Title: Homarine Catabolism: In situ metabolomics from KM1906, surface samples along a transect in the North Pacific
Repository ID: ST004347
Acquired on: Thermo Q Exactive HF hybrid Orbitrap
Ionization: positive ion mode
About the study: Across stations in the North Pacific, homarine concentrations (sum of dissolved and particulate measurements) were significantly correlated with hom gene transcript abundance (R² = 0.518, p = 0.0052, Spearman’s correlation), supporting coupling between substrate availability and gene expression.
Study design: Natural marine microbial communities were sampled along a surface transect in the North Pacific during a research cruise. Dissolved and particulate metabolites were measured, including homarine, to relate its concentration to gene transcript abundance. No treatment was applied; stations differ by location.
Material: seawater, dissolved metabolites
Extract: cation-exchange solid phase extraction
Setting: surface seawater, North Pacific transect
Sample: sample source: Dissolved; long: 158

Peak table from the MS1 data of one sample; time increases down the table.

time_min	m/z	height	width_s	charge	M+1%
12.06	272.143	1.9e4	37	-	-
12.06	124.041	1.8e4	44	-	-
12.06	66.035	1.7e4	73	-	-
12.06	80.948	1.7e4	24	-	-
12.06	109.065	1.5e4	29	-	-
12.08	168.029	2.7e4	16	-	-
12.08	142.996	1.9e4	42	-	-
12.08	136.076	1.6e4	35	-	-
12.08	360.324	1.5e4	24	-	-
12.09	300.885	8.5e4	48	-	-
12.09	360.852	2.1e4	51	-	-
12.09	476.891	1.9e4	38	-	-
12.09	171.102	1.8e4	17	-	-
12.11	202.922	7.7e4	49	-	-
12.11	140.021	2.7e4	158	-	-
12.11	176.103	2.6e4	17	-	-
12.11	113.060	2.2e4	34	-	-
12.11	299.943	1.9e4	22	-	-
12.11	227.320	1.8e4	18	-	-
12.11	315.947	1.5e4	12	-	-
12.13	280.900	3.5e4	48	-	-
12.13	202.933	1.7e4	19	-	-
12.13	212.033	1.6e4	22	-	-
12.14	198.085	2.1e4	20	-	-
12.14	183.975	1.6e4	28	-	-
12.16	159.076	2.4e4	16	-	-
12.16	96.053	1.6e4	30	-	-
12.17	162.984	2.3e4	33	-	-
12.17	274.910	2.3e4	37	-	-
12.17	120.972	1.7e4	25	-	-
12.19	240.918	6.6e4	58	-	-
12.19	357.880	3.1e4	47	-	-
12.19	219.098	2.1e4	14	-	-
12.19	178.009	2.0e4	13	-	-
12.19	169.086	1.6e4	5	-	-
12.20	210.040	4.7e4	15	-	-
12.20	268.893	2.5e4	21	-	-
12.20	239.128	1.8e4	37	-	-
12.20	374.853	1.7e4	25	-	-
12.20	353.267	1.6e4	9	-	-
12.22	399.891	5.3e4	51	-	-
12.22	316.954	3.0e4	44	-	-
12.22	105.034	2.1e4	63	-	-
12.22	204.931	1.6e4	21	-	-
12.23	144.927	7.4e4	169	-	-
12.23	234.918	5.9e4	48	-	-
12.23	381.298	1.6e4	20	-	-
12.23	321.914	1.5e4	6	-	-
12.25	315.921	4.5e4	49	-	-
12.25	422.870	2.4e4	45	-	-
12.25	124.051	1.9e4	65	-	-
12.25	204.054	1.5e4	16	-	-
12.26	203.956	5.8e4	49	-	-
12.26	134.045	3.0e4	15	-	-
12.26	300.977	2.8e4	48	-	-
12.26	142.948	2.0e4	44	-	-
12.26	188.128	1.9e4	47	-	-
12.26	301.884	1.5e4	33	-	-
12.28	168.946	8.1e4	49	-	-
12.28	274.894	3.0e4	49	-	-
12.28	318.896	2.5e4	33	-	-
12.28	186.944	1.6e4	15	-	-
12.30	162.929	7.6e4	51	-	-
12.30	202.180	2.0e4	34	-	-
12.30	360.324	1.6e4	10	-	-
12.31	78.956	3.3e4	50	-	-
12.31	206.102	2.0e4	17	-	-
12.33	457.880	1.6e4	6	-	-
12.34	334.090	1.9e4	79	-	-
12.34	209.154	1.7e4	8	-	-
12.36	77.039	3.5e4	20	-	-
12.36	179.010	1.6e4	44	-	-
12.37	211.042	5.5e4	18	-	-
12.37	398.124	3.3e4	20	-	-
12.39	460.125	2.3e4	19	-	-
12.39	233.056	1.5e4	13	-	-
12.41	434.137	7.8e4	18	-	-
12.41	545.111	2.5e4	22	-	-
12.41	495.116	2.4e4	18	-	-
12.41	629.092	2.2e4	15	-	-
12.41	195.122	1.9e4	78	-	-
12.42	483.110	6.6e4	20	-	-
12.42	60.058	5.2e4	51	-	-
12.42	815.285	2.3e4	9	-	-
12.42	65.020	1.5e4	18	-	-
12.42	95.019	1.5e4	14	-	-
12.44	417.126	1.9e4	15	-	-
12.45	477.105	2.8e4	16	-	-
12.45	340.348	1.7e4	73	-	-
12.47	337.153	5.2e4	12	-	-
12.47	433.103	4.8e4	20	-	-
12.47	89.042	3.4e4	15	-	-
12.47	418.160	2.0e4	18	-	-
12.47	195.088	2.0e4	85	-	-
12.47	481.120	1.8e4	16	-	-
12.48	400.221	5.5e4	10	-	-
12.48	375.139	5.4e4	13	-	-
12.48	726.348	5.3e4	11	-	-
12.48	649.109	2.8e4	19	-	-
12.48	140.107	1.7e4	25	-	-
12.48	725.345	1.7e4	8	-	-
12.50	588.234	6.0e4	13	-	-
12.50	515.163	5.6e4	10	-	-
12.50	227.314	2.1e4	48	-	-
12.50	127.087	1.9e4	87	-	-
12.50	140.143	1.5e4	95	-	-
12.51	260.055	6.2e4	13	-	-
12.51	462.124	2.8e4	15	-	-
12.51	537.145	2.3e4	11	-	-
12.51	755.044	2.1e4	17	-	-
12.51	627.146	2.0e4	9	-	-
12.51	370.184	1.9e4	12	-	-
12.51	89.060	1.8e4	27	-	-
12.51	145.986	1.6e4	9	-	-
12.53	730.300	4.5e4	11	-	-
12.53	374.195	4.4e4	15	-	-
12.53	354.099	3.0e4	44	-	-
12.53	520.176	2.8e4	11	-	-
12.53	162.998	2.3e4	15	-	-
12.53	140.037	2.2e4	13	-	-
12.53	239.128	1.8e4	18	-	-
12.53	329.979	1.7e4	13	-	-
12.53	251.985	1.6e4	24	-	-
12.53	462.147	1.6e4	11	-	-
12.53	360.180	1.5e4	62	-	-
12.54	543.162	6.8e4	11	-	-
12.54	544.214	4.6e4	12	-	-
12.54	455.123	3.0e4	15	-	-
12.54	226.047	2.8e4	15	-	-
12.54	208.049	2.4e4	14	-	-
12.54	92.071	2.0e4	146	-	-
12.54	204.979	1.9e4	9	-	-
12.54	171.102	1.9e4	12	-	-
12.54	155.118	1.9e4	37	-	-
12.54	527.187	1.7e4	6	-	-
12.54	369.135	1.7e4	143	-	-
12.54	182.997	1.7e4	8	-	-
12.54	476.164	1.7e4	15	-	-
12.54	687.195	1.7e4	5	-	-
12.54	122.027	1.6e4	19	-	-
12.54	227.082	1.6e4	10	-	-
12.54	202.180	1.6e4	7	-	-
12.54	125.082	1.5e4	20	-	-
12.56	549.170	8.3e4	11	-	-
12.56	311.057	6.2e4	11	-	-
12.56	243.059	6.0e4	15	-	-
12.56	333.039	3.7e4	9	-	-
12.56	202.032	3.4e4	15	-	-
12.56	392.116	2.1e4	11	-	-
12.56	242.025	2.0e4	14	-	-
12.56	315.301	1.9e4	65	-	-
12.56	346.066	1.9e4	8	-	-
12.56	220.043	1.7e4	7	-	-
12.56	272.143	1.6e4	60	-	-
12.56	256.166	1.5e4	21	-	-
12.58	265.041	4.4e4	14	-	-
12.58	264.007	3.0e4	17	-	-
12.58	175.026	2.4e4	14	-	-
12.58	255.116	2.0e4	20	-	-
12.58	548.165	1.8e4	9	-	-
12.59	87.092	7.0e4	135	-	-
12.59	224.014	3.0e4	17	-	-
12.59	361.028	1.7e4	8	-	-
12.59	151.097	1.6e4	44	-	-
12.59	383.010	1.6e4	6	-	-
12.61	571.151	7.3e4	10	-	-
12.61	228.998	5.5e4	15	-	-
12.62	593.133	2.2e4	10	-	-
12.62	384.403	1.8e4	133	-	-
12.62	570.146	1.7e4	8	-	-
12.64	258.021	3.5e4	13	-	-
12.64	572.912	2.1e4	12	-	-
12.64	252.004	1.8e4	9	-	-
12.64	280.003	1.6e4	10	-	-
12.64	97.085	1.6e4	7	-	-
12.65	190.057	5.6e4	14	-	-
12.65	278.969	3.0e4	11	-	-
12.65	293.031	2.7e4	11	-	-
12.65	218.990	1.8e4	11	-	-
12.67	172.024	4.0e4	12	-	-
12.67	236.039	2.7e4	15	-	-
12.67	232.968	2.2e4	10	-	-
12.67	194.006	1.7e4	12	-	-
12.68	215.988	3.3e4	10	-	-
12.70	294.972	4.0e4	48	-	-
12.70	300.977	2.3e4	46	-	-
12.70	273.986	2.1e4	10	-	-
12.72	228.105	2.0e4	35	-	-
12.72	620.780	1.5e4	28	-	-
12.75	318.896	2.3e4	35	-	-
12.75	278.995	1.7e4	50	-	-
12.75	416.862	1.7e4	21	-	-
12.76	356.880	7.9e4	53	1	24
12.76	212.055	4.7e4	14	-	-
12.78	300.885	7.3e4	80	-	-
12.78	106.972	2.8e4	101	-	-
12.78	316.954	2.1e4	27	-	-
12.78	227.310	1.6e4	5	-	-
12.79	378.862	4.4e4	38	-	-
12.79	77.039	3.6e4	28	-	-
